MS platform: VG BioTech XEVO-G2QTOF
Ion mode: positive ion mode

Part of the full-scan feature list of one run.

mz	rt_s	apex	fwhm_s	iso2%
437.979	90	6.5e2	7	-
664.109	90	4.2e2	12	-
147.028	91	8.6e2	7	-
175.023	91	5.3e2	4	-
201.954	91	3.6e2	10	-
120.064	91	3.0e2	13	-
114.054	91	2.4e2	13	-
233.982	91	1.7e2	12	-
174.047	91	1.3e2	20	-
263.957	92	3.7e2	9	-
426.002	92	3.2e2	6	-
201.958	92	2.1e2	10	-
229.151	92	1.8e2	11	-
104.107	92	1.6e2	5	-
428.033	93	3.7e2	10	-
244.085	93	3.3e2	5	-
335.944	93	3.3e2	11	-
332.558	93	2.6e2	7	-
144.061	93	1.4e2	11	-
148.061	95	3.6e2	13	-
206.102	95	3.2e2	7	-
665.118	95	3.2e2	7	-
211.066	95	2.9e2	8	-
170.080	95	2.6e2	13	-
382.025	95	2.0e2	6	-
524.049	95	1.7e2	7	-
399.137	95	1.7e2	7	-
130.049	95	7.2e2	16	-
245.111	95	4.7e2	8	-
147.035	95	1.7e2	3	-
317.012	95	1.6e2	17	-
152.068	95	1.5e2	9	-
146.080	96	5.4e2	9	-
524.060	96	1.8e2	8	-
233.989	96	1.4e2	9	-
664.121	97	7.1e2	8	-
142.087	97	4.4e2	2	-
123.054	97	3.1e2	9	-
102.057	97	1.6e2	3	-
524.068	97	1.6e2	8	-
332.563	97	3.2e2	4	-
262.096	97	1.4e2	6	-
184.984	97	1.4e2	4	-
256.129	98	5.3e2	9	-
277.029	98	1.5e2	3	-
166.071	98	1.3e2	2	-
202.952	98	3.9e2	9	-
428.048	98	1.9e2	3	-
145.049	98	1.8e2	3	-
222.044	98	1.7e2	3	-
189.041	98	1.5e2	4	-
123.056	98	4.0e2	2	-
335.936	98	2.0e2	3	-
241.154	98	1.8e2	3	-
264.111	99	3.2e2	3	-
302.058	99	2.1e2	2	-
144.065	99	1.4e2	2	-
142.119	99	4.9e2	4	-
148.061	99	3.5e2	3	-
84.042	99	2.5e2	2	-
204.034	99	2.4e2	3	-
143.958	99	2.0e2	4	-
189.096	99	1.6e2	2	-
186.115	99	1.4e2	4	-
287.985	99	1.3e2	3	-
146.128	100	6.2e2	9	-
161.110	100	2.3e2	2	-
171.027	100	1.8e2	2	-
298.095	100	1.6e2	1	-
245.111	100	4.1e2	3	-
128.950	100	3.2e2	9	-
264.106	100	2.0e2	2	-
290.130	100	1.6e2	5	-
211.059	100	2.3e2	2	-
133.060	100	1.9e2	3	-
147.932	100	1.8e2	1	-
175.020	100	1.3e2	4	-
115.037	100	2.1e2	2	-
332.562	100	1.4e2	6	-
130.966	101	4.5e2	9	-
201.955	101	2.4e2	2	-
143.035	101	1.4e2	2	-
204.029	101	1.9e2	24	-
141.958	101	5.2e2	9	-
275.016	101	1.8e2	2	-
174.074	101	1.4e2	3	-
158.961	102	6.3e2	11	-
153.040	102	5.8e2	5	-
143.954	102	1.4e2	5	-
189.039	102	2.8e2	4	-
205.033	102	2.2e2	8	-
147.026	102	2.1e2	2	-
333.060	102	2.0e2	3	-
172.060	102	1.8e2	4	-
190.070	102	1.8e2	6	-
113.964	102	1.5e2	11	-
114.055	102	1.4e2	7	-
206.149	102	1.4e2	5	-
381.084	102	1.3e2	4	-
141.956	102	3.5e2	4	-
569.180	104	5.4e2	4	-
157.099	104	4.2e2	6	-
166.051	104	1.9e2	5	-
389.121	104	1.8e2	4	-
115.039	104	1.7e2	11	-
157.051	104	1.4e2	10	-
262.091	104	6.4e2	5	-
159.026	104	4.2e2	6	-
219.049	104	3.9e2	5	-
148.058	104	3.2e2	10	-
275.015	104	2.7e2	9	-
245.082	104	1.4e2	6	-
264.107	105	4.9e2	7	-
159.030	105	4.3e2	9	-
82.029	105	4.2e2	5	-
147.045	105	3.1e2	7	-
406.132	105	2.8e2	6	-
158.117	105	1.9e2	7	-
189.000	105	1.6e2	6	-
183.092	105	1.5e2	4	-
264.110	106	7.4e2	5	-
246.096	106	5.6e2	6	-
180.100	106	2.1e2	6	-
181.094	106	2.1e2	9	-
145.049	106	1.9e2	7	-
101.023	107	7.6e2	5	-
84.044	107	3.9e2	7	-
123.043	107	2.9e2	7	-
100.039	107	1.9e2	6	-
376.165	107	1.5e2	8	-
241.155	108	9.8e2	10	-
401.188	108	4.9e2	8	-
304.171	108	1.6e2	6	-
93.069	109	9.5e2	6	-
561.231	109	9.2e2	7	-
142.050	109	6.5e2	7	-
188.056	109	5.4e2	8	-
613.162	109	5.3e2	6	-
166.073	109	4.4e2	7	-
415.209	109	3.4e2	7	-
374.148	109	3.3e2	8	-
484.212	109	3.2e2	7	-
103.054	109	3.1e2	6	-
550.182	109	2.0e2	7	-
91.055	109	2.0e2	4	-
408.153	110	4.5e2	5	-
416.190	110	3.7e2	4	-
176.091	110	3.7e2	9	-
174.121	110	2.0e2	6	-
325.115	110	2.0e2	11	-
614.153	110	1.6e2	6	-
85.028	110	1.4e2	11	-
278.121	110	1.4e2	14	-
127.040	112	2.4e2	9	-
130.003	112	2.2e2	13	-
316.161	112	2.1e2	6	-
244.091	112	1.4e2	6	-
136.061	112	7.6e2	6	-
307.586	112	3.6e2	10	-
322.102	112	2.2e2	6	-
169.975	112	1.7e2	7	-
181.049	113	7.0e2	7	-
276.111	113	5.6e2	5	-
202.951	113	3.4e2	15	-
145.045	113	2.2e2	6	-
102.015	113	1.3e2	12	-
183.114	113	1.3e2	8	-
245.008	114	4.0e2	8	-
129.019	114	2.7e2	15	-
102.011	114	2.2e2	11	-
334.184	114	1.8e2	15	-
437.052	115	7.0e2	5	-
422.017	115	6.8e2	4	-
171.029	115	6.2e2	8	-
130.007	115	4.9e2	10	-
269.149	115	4.8e2	4	-
202.180	115	3.9e2	5	-
161.049	115	3.5e2	7	-
466.007	115	3.2e2	5	-
174.055	115	2.5e2	4	-
231.007	115	2.2e2	4	-
182.983	115	2.1e2	11	-
215.970	115	1.6e2	6	-
179.083	115	1.5e2	6	-
189.039	116	8.0e2	8	-
158.002	116	7.6e2	12	-
229.156	116	6.2e2	6	-
161.041	116	4.6e2	9	-
83.012	116	4.1e2	4	-
171.065	116	3.4e2	7	-
131.070	116	2.1e2	2	-
462.644	117	5.7e2	5	-
161.044	117	5.7e2	9	-
138.054	117	4.4e2	9	-
146.165	117	3.3e2	8	-
130.966	117	2.7e2	17	-
148.061	117	1.8e2	14	-
349.953	117	1.5e2	9	-
297.142	118	6.0e2	5	-
120.080	118	2.4e2	7	-
